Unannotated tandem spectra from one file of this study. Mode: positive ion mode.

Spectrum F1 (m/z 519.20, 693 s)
| m/z | norm. int. |
| :--- | :--- |
| 501.19 | 100 |
| 146.95 | 52 |
| 472.94 | 14 |
| 324.85 | 9 |
| 501.81 | 7 |
| 465.16 | 5 |

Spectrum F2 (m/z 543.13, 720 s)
| m/z | norm. int. |
| :--- | :--- |
| 381.17 | 100 |
| 363.26 | 30 |

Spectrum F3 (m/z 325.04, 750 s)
| m/z | norm. int. |
| :--- | :--- |
| 212.86 | 100 |
| 268.12 | 53 |
| 96.95 | 36 |
| 194.56 | 16 |
| 269.19 | 9 |
| 226.99 | 8 |

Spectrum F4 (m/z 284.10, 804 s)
| m/z | norm. int. |
| :--- | :--- |
| 248.97 | 100 |
| 248.36 | 39 |
| 230.82 | 29 |
| 266.02 | 15 |
| 104.89 | 8 |

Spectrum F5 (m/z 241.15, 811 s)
| m/z | norm. int. |
| :--- | :--- |
| 196.05 | 100 |
| 128.04 | 24 |
| 144.00 | 13 |
| 83.94 | 12 |
| 213.20 | 6 |
| 168.09 | 5 |

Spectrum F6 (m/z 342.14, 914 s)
| m/z | norm. int. |
| :--- | :--- |
| 324.97 | 100 |
| 307.01 | 45 |

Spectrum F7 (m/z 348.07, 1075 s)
| m/z | norm. int. |
| :--- | :--- |
| 136.00 | 100 |

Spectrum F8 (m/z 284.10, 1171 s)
| m/z | norm. int. |
| :--- | :--- |
| 151.94 | 100 |

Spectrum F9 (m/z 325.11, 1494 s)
| m/z | norm. int. |
| :--- | :--- |
| 268.15 | 100 |
| 269.21 | 22 |

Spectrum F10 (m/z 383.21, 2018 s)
| m/z | norm. int. |
| :--- | :--- |
| 347.02 | 100 |
| 365.09 | 43 |
| 301.17 | 14 |
| 309.00 | 10 |
| 329.06 | 9 |
| 364.48 | 8 |
| 303.24 | 8 |

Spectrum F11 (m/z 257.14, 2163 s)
| m/z | norm. int. |
| :--- | :--- |
| 182.91 | 100 |
| 165.05 | 29 |
| 239.06 | 26 |
| 221.02 | 15 |
| 137.01 | 15 |
| 132.93 | 13 |
| 225.06 | 5 |

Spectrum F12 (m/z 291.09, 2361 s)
| m/z | norm. int. |
| :--- | :--- |
| 138.93 | 100 |
| 122.93 | 84 |
| 165.06 | 76 |
| 272.98 | 54 |
| 150.94 | 31 |
| 146.99 | 7 |

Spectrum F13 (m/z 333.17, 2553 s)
| m/z | norm. int. |
| :--- | :--- |
| 291.17 | 100 |
| 284.15 | 55 |
| 316.09 | 17 |
| 302.00 | 9 |
| 301.20 | 8 |

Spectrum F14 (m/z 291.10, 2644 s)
| m/z | norm. int. |
| :--- | :--- |
| 273.02 | 100 |
| 133.92 | 28 |
| 129.97 | 17 |
| 245.13 | 9 |
| 176.06 | 4 |

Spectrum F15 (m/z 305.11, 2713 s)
| m/z | norm. int. |
| :--- | :--- |
| 287.05 | 100 |
| 130.01 | 97 |
| 259.17 | 37 |
| 158.05 | 34 |
| 147.90 | 18 |
| 258.36 | 16 |
| 176.05 | 7 |

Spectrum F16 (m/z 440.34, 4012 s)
| m/z | norm. int. |
| :--- | :--- |
| 280.32 | 100 |
| 422.32 | 6 |

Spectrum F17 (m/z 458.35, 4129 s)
| m/z | norm. int. |
| :--- | :--- |
| 298.35 | 100 |
| 440.36 | 9 |

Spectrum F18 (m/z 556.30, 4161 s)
| m/z | norm. int. |
| :--- | :--- |
| 409.36 | 100 |
| 427.50 | 17 |
| 481.37 | 15 |
| 426.89 | 7 |
| 538.25 | 6 |

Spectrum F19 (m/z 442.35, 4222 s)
| m/z | norm. int. |
| :--- | :--- |
| 282.37 | 100 |
| 424.46 | 4 |

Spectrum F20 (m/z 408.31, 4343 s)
| m/z | norm. int. |
| :--- | :--- |
| 308.34 | 100 |
| 290.95 | 5 |

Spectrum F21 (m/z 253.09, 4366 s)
| m/z | norm. int. |
| :--- | :--- |
| 253.09 | 100 |
| 150.95 | 9 |
| 151.92 | 4 |
| 225.13 | 2 |
| 238.01 | 2 |
| 238.92 | 1 |
| 226.21 | 1 |
| 156.00 | 1 |
| 236.03 | 1 |
| 175.03 | 1 |
| 197.03 | 1 |
| 129.90 | 1 |
| 185.04 | 1 |

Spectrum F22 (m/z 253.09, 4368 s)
| m/z | norm. int. |
| :--- | :--- |
| 253.09 | 100 |
| 151.04 | 11 |
| 238.17 | 6 |
| 151.90 | 5 |
| 225.30 | 2 |
| 226.20 | 2 |
| 239.08 | 2 |
| 146.94 | 1 |
| 210.95 | 1 |
| 166.91 | 1 |
| 197.88 | 1 |
| 168.18 | 1 |
| 236.18 | 1 |
| 119.09 | 1 |

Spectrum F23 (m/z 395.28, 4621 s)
| m/z | norm. int. |
| :--- | :--- |
| 317.25 | 100 |
| 211.04 | 10 |
| 377.10 | 10 |
| 219.15 | 6 |
| 299.23 | 6 |

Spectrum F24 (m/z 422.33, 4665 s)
| m/z | norm. int. |
| :--- | :--- |
| 362.33 | 100 |
| 320.36 | 70 |
| 280.35 | 49 |
| 404.38 | 5 |

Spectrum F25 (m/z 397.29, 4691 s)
| m/z | norm. int. |
| :--- | :--- |
| 381.21 | 100 |
| 321.32 | 11 |
| 148.02 | 7 |
| 363.22 | 7 |
| 285.26 | 6 |
| 380.61 | 4 |

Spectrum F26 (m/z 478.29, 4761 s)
| m/z | norm. int. |
| :--- | :--- |
| 337.38 | 100 |
| 460.17 | 7 |

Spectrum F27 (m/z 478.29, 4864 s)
| m/z | norm. int. |
| :--- | :--- |
| 460.18 | 100 |
| 337.29 | 44 |
| 417.18 | 5 |

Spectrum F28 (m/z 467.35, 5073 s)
| m/z | norm. int. |
| :--- | :--- |
| 189.04 | 100 |
| 367.31 | 47 |
| 303.34 | 39 |
| 171.97 | 26 |
| 338.35 | 25 |
| 190.09 | 21 |
| 409.45 | 19 |
| 449.53 | 17 |
| 421.35 | 13 |
| 147.02 | 7 |
| 229.07 | 4 |

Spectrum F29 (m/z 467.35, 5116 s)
| m/z | norm. int. |
| :--- | :--- |
| 188.99 | 100 |
| 367.46 | 32 |
| 172.03 | 27 |
| 338.41 | 20 |
| 449.31 | 16 |
| 303.23 | 15 |
| 421.38 | 8 |
| 409.44 | 7 |
| 450.29 | 4 |

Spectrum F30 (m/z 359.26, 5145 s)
| m/z | norm. int. |
| :--- | :--- |
| 281.33 | 100 |
| 299.23 | 83 |
| 341.20 | 60 |
| 243.24 | 43 |
| 340.45 | 18 |
| 257.15 | 12 |
| 197.17 | 8 |
| 317.03 | 7 |
| 241.23 | 6 |
| 159.09 | 5 |

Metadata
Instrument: LTQ-FT
